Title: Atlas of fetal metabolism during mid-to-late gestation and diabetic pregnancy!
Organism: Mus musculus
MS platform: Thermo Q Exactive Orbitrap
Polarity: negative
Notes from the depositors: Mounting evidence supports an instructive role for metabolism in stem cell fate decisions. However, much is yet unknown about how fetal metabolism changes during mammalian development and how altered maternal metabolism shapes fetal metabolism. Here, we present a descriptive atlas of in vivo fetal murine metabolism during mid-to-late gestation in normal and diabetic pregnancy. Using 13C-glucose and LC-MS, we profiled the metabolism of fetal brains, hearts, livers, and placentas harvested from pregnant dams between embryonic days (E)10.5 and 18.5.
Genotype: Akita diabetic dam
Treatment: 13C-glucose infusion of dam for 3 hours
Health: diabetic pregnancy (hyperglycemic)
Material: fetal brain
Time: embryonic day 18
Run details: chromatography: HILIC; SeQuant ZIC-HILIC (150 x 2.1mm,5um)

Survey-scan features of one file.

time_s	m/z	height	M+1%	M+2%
451	787.1149	3.8e5	38	-
451	124.0150	3.3e5	-	-
451	102.0183	3.1e5	-	-
451	85.0281	2.7e5	-	-
451	299.0312	2.7e5	-	-
451	124.0186	2.6e5	-	-
454	351.0561	1.6e7	13	3
454	359.0419	4.8e6	15	3
454	662.1006	2.4e6	28	8
454	358.0456	1.2e6	-	-
454	175.0157	8.8e5	-	-
454	175.0834	8.8e5	8	-
454	127.0499	6.3e5	15	12
454	175.0457	5.6e5	11	-
454	365.0353	5.5e5	14	-
454	540.0525	3.4e5	-	-
454	174.9912	2.7e5	-	-
454	145.0148	2.7e5	-	-
454	108.0110	2.6e5	-	-
454	375.0366	2.3e5	-	-
458	131.0448	2.6e6	6	-
458	175.0858	9.9e5	7	-
458	175.0481	9.3e5	7	-
458	174.9968	7.7e5	8	-
458	175.0550	3.3e5	-	-
458	113.0342	2.5e5	-	-
461	367.0509	3.5e6	13	4
461	371.0822	1.4e6	14	4
461	379.0679	5.0e5	12	-
461	174.9640	4.2e5	21	-
464	218.0661	2.4e5	-	-
467	385.0616	1.9e6	15	3
467	431.0901	1.5e6	14	7
467	350.0483	6.8e5	-	-
467	175.0504	5.2e5	-	-
467	411.0741	3.8e5	21	-
467	104.0612	2.5e5	-	-
467	339.0839	2.5e5	-	-
470	306.0759	1.9e7	11	4
470	462.0913	8.8e5	25	8
470	337.0770	7.8e5	15	16
470	154.0608	5.8e5	6	-
470	364.0878	4.8e5	19	16
470	468.1113	3.3e5	-	-
470	353.0719	2.5e5	20	-
470	129.0372	2.4e5	-	-
473	286.0597	1.6e7	16	7
473	161.0443	7.0e6	10	25
473	292.0798	5.6e6	2	4
473	148.0513	5.3e6	-	-
473	102.0547	4.3e6	-	-
473	188.0553	2.6e6	11	9
473	149.0546	1.6e6	-	-
473	152.5333	9.6e5	11	-
473	289.0698	9.1e5	26	4
473	166.0167	8.7e5	8	-
473	291.0766	5.1e5	-	-
473	104.0614	4.6e5	-	-
473	322.0773	4.5e5	34	-
473	390.0800	4.1e5	-	-
473	231.0614	3.8e5	-	-
473	593.1427	3.7e5	43	-
473	168.0233	2.8e5	-	-
473	165.0577	2.5e5	-	-
473	281.0444	2.4e5	-	-
476	214.0477	1.1e7	5	1
476	103.0580	6.8e5	-	-
476	78.9576	5.4e5	-	-
476	338.0720	4.0e5	31	-
476	261.0724	3.7e5	14	11
479	350.0721	2.0e6	13	4
479	104.0339	1.1e6	-	-
479	146.0917	4.7e5	-	-
479	469.1251	4.4e5	21	-
479	146.0246	4.2e5	-	-
479	397.1137	3.5e5	-	-
479	145.9972	2.8e5	-	-
479	489.1417	2.7e5	-	-
479	174.0616	2.5e5	-	-
479	146.0389	2.5e5	-	-
482	146.0446	3.9e7	-	-
482	244.0585	1.9e7	7	1
482	147.0480	1.2e7	-	-
482	96.9682	1.2e7	-	-
482	148.0513	1.1e7	-	-
482	182.0576	4.0e6	4	-
482	149.0546	2.5e6	1	4
482	128.0339	1.8e6	-	-
482	329.1112	1.0e6	32	29
482	122.9839	8.4e5	-	-
482	150.0580	7.3e5	12	-
482	173.9770	5.5e5	-	-
482	74.0233	4.8e5	-	-
482	152.0105	4.1e5	-	-
482	129.0373	3.9e5	-	-
482	225.0637	3.8e5	-	-
482	130.0407	3.6e5	-	-
482	427.1239	3.6e5	-	-
482	168.0419	2.6e5	-	-
482	200.0682	2.6e5	-	-
